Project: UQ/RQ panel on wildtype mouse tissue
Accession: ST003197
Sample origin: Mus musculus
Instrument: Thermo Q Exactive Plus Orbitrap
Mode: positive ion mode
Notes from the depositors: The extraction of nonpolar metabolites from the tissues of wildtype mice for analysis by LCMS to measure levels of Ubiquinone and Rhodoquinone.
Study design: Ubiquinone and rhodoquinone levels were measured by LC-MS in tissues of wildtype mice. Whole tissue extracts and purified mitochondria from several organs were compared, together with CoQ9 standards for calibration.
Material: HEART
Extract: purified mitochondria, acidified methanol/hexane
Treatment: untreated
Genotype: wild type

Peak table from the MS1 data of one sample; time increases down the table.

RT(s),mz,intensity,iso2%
517,776.587,1.6e4,-
517,731.491,2.0e4,-
517,834.591,1.7e4,-
517,774.596,1.7e4,-
517,869.697,2.3e4,-
517,643.525,1.6e4,-
518,923.764,2.1e4,-
518,744.582,1.7e4,-
518,871.722,1.5e4,-
518,819.606,1.7e4,-
518,693.456,1.5e4,-
518,721.495,1.4e4,-
518,863.619,1.7e4,-
518,605.418,1.7e4,-
518,760.581,2.4e4,-
518,659.511,1.7e4,-
518,962.914,1.5e4,-
518,917.702,1.5e4,-
518,749.545,1.5e4,-
518,943.716,1.4e4,-
518,686.417,3.8e4,-
518,793.599,2.4e4,-
518,935.883,2.1e4,-
518,909.678,1.7e4,-
518,677.485,1.7e4,-
519,879.620,2.4e4,-
519,834.601,1.9e4,-
519,863.610,1.6e4,-
519,788.612,2.1e4,-
519,601.462,1.5e4,-
520,701.405,2.9e4,-
520,693.468,1.4e4,-
520,643.519,1.6e4,-
520,790.582,1.5e4,-
520,705.513,1.5e4,-
520,935.886,1.9e4,-
520,854.585,1.5e4,-
521,689.530,2.0e4,-
521,727.464,1.8e4,-
521,731.497,1.8e4,-
